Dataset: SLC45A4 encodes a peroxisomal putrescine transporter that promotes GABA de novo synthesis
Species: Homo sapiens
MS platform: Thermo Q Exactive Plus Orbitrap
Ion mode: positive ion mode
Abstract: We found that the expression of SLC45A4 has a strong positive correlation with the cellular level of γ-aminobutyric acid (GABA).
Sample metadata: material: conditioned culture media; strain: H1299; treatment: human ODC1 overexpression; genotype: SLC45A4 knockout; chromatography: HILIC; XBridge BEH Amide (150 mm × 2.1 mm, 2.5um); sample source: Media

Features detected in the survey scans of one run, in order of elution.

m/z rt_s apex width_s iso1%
695.426 135 4.5e4 11 -
540.331 135 2.2e5 9 -
496.304 135 1.3e5 9 -
474.292 135 9.8e4 15 47
184.046 135 6.0e4 68 -
242.053 135 5.2e4 63 -
760.461 136 4.5e4 3 -
672.911 136 1.2e5 13 -
567.942 136 5.4e4 10 -
716.937 136 7.4e4 14 -
593.905 136 7.3e4 1 -
650.898 137 1.4e5 14 -
694.422 137 1.3e5 13 63
738.449 137 7.4e4 14 -
399.178 137 4.4e4 62 -
167.093 137 1.7e5 8 -
716.435 137 9.3e4 14 -
540.890 139 6.7e4 15 -
478.860 139 6.4e4 13 -
533.885 139 4.7e4 4 -
393.298 139 4.2e4 14 -
134.060 139 6.3e4 8 -
120.056 139 4.6e4 41 -
140.068 141 5.1e4 62 -
585.360 141 5.0e4 8 -
178.134 141 4.4e4 6 -
536.886 142 6.1e4 15 -
573.912 142 4.7e4 4 -
126.067 142 4.4e4 2 -
218.034 142 4.4e4 37 -
610.932 142 1.3e5 2 -
195.186 142 4.6e4 21 -
284.126 144 6.0e4 17 -
183.102 145 4.6e4 19 -
176.140 146 2.2e5 66 -
233.079 147 6.8e4 66 -
258.030 147 6.2e4 59 -
540.891 148 7.5e4 5 -
210.041 149 4.4e4 22 -
167.082 150 7.2e4 13 -
536.886 150 4.8e4 5 -
573.912 150 4.7e4 4 -
163.983 151 4.6e4 4 -
150.055 151 1.6e5 9 -
136.062 151 1.7e5 35 -
256.264 152 4.3e4 19 -
133.983 152 1.1e5 59 -
335.182 153 6.4e4 66 -
162.907 153 1.2e5 61 -
567.942 153 5.5e4 13 -
573.912 153 4.6e4 1 -
593.905 153 4.9e4 2 -
241.973 154 4.3e4 32 -
177.038 154 4.4e4 44 -
128.954 155 4.7e4 54 -
573.911 156 4.3e4 1 -
593.905 157 4.8e4 1 -
126.066 157 4.3e4 23 -
256.024 158 5.1e4 60 -
216.028 162 9.0e4 64 -
478.860 162 5.5e4 19 -
227.992 162 1.0e5 59 -
593.905 162 5.8e4 7 -
239.089 163 7.0e4 64 -
166.073 163 5.8e4 9 -
238.165 163 4.3e4 18 -
206.028 164 4.3e4 57 -
595.913 165 5.3e4 13 -
248.170 165 6.3e4 77 -
280.954 166 5.8e4 60 -
595.935 168 2.1e5 2 -
615.941 168 1.0e5 2 -
137.046 168 2.2e5 54 -
610.932 168 1.1e5 2 -
593.905 168 5.1e4 1 -
183.010 168 4.9e4 51 -
201.997 169 6.6e4 65 -
199.073 170 4.8e4 76 -
553.914 170 2.3e5 3 -
619.883 170 2.0e5 6 -
202.001 170 1.2e5 67 -
573.912 170 6.7e4 10 -
595.913 170 6.3e4 15 -
496.305 170 5.3e4 7 -
577.873 170 5.0e4 2 -
528.181 171 7.3e4 12 -
557.916 171 7.3e4 26 -
567.942 171 6.3e4 2 -
593.905 171 5.4e4 4 -
276.003 171 4.9e4 56 -
545.207 171 4.6e4 9 -
192.123 172 4.5e4 43 -
199.999 173 5.3e4 65 -
403.101 173 4.4e4 48 -
242.023 173 7.2e4 66 -
577.914 173 6.0e4 10 -
400.254 173 4.7e4 43 -
202.144 173 4.3e4 22 -
203.934 175 4.8e4 58 -
121.040 175 7.4e4 17 -
610.932 177 1.2e5 2 -
243.083 177 4.7e4 68 -
159.970 177 8.9e4 66 -
225.029 177 4.4e4 6 -
239.978 179 1.0e5 64 -
204.994 179 1.0e5 66 -
240.028 179 1.8e5 68 -
176.997 179 1.7e5 66 -
536.886 179 6.2e4 14 -
577.872 179 6.0e4 8 -
593.938 179 5.1e4 1 -
342.239 179 4.8e4 65 -
533.886 179 4.6e4 2 -
82.946 184 7.0e4 10 -
214.943 184 8.3e4 6 -
216.940 184 5.8e4 6 -
243.064 184 4.4e4 10 -
187.058 185 4.5e4 3 -
198.011 185 1.9e5 33 -
156.984 185 1.3e5 33 -
284.295 185 5.0e4 26 -
233.100 185 4.5e4 5 -
716.025 186 8.3e4 8 -
722.017 186 4.7e4 6 -
115.062 186 5.6e4 87 -
153.091 186 5.1e4 10 -
328.212 186 4.8e4 11 -
117.114 186 4.5e4 5 -
714.028 186 4.4e4 4 -
158.154 186 1.4e5 14 -
198.062 186 6.1e4 5 -
249.073 187 1.9e5 8 -
215.983 187 1.5e5 44 -
168.961 187 5.3e4 31 -
528.181 187 4.4e4 7 -
567.941 188 1.2e5 3 -
573.912 188 8.7e4 3 -
194.010 188 6.1e4 26 -
305.157 188 5.5e4 23 -
302.197 188 4.7e4 50 -
196.007 188 4.4e4 15 -
574.912 189 2.3e5 3 36
550.914 189 1.8e5 2 -
619.882 189 1.4e5 2 -
612.943 189 1.0e5 3 -
533.885 189 9.6e4 2 -
478.861 189 7.8e4 5 -
668.823 189 5.5e4 4 -
589.942 189 5.4e4 3 -
611.944 189 8.3e4 2 -
499.057 189 6.0e4 19 -
497.060 189 4.6e4 14 -
501.054 189 4.5e4 8 -
291.253 190 4.4e4 46 -
874.074 191 5.0e4 11 -
211.118 191 4.6e4 11 -
342.044 192 5.1e4 19 -
444.057 192 8.4e4 19 -
552.060 192 8.2e4 16 -
554.058 192 6.5e4 16 -
721.055 192 6.3e4 19 -
177.044 193 4.4e4 17 -
712.068 193 1.1e5 17 -
336.053 193 8.1e4 20 -
338.050 194 1.7e5 20 -
551.062 195 5.9e4 17 -
253.128 195 4.7e4 36 -
719.058 195 1.9e5 19 -
150.113 195 1.3e5 22 -
446.054 195 1.0e5 20 -
707.076 195 1.0e5 20 -
448.051 195 6.0e4 20 -
610.932 195 5.9e4 2 -
179.041 195 4.8e4 18 -
340.047 196 1.4e5 20 -
553.059 196 8.5e4 16 -
393.051 196 4.9e4 16 -
391.054 199 4.3e4 17 -
252.171 200 4.7e4 21 -
610.932 201 6.0e4 5 -
138.030 202 1.7e5 25 -
222.113 202 4.6e4 24 -
141.041 203 2.1e5 24 -
273.167 203 1.1e5 139 -
172.097 203 4.5e4 37 -
141.102 203 4.3e4 37 -
158.067 203 5.6e4 23 -
251.041 203 5.4e4 20 -
118.061 203 4.6e4 22 -
113.054 204 5.2e4 23 -
232.047 204 9.8e4 54 -
217.980 204 9.1e4 37 -
323.197 204 4.9e4 52 -
184.035 204 4.6e4 23 -
540.331 204 4.5e4 8 -
577.913 204 5.1e4 4 -
95.025 204 4.7e4 46 -
188.092 204 4.4e4 12 -
187.066 205 4.4e4 14 -
274.201 205 1.3e5 12 -
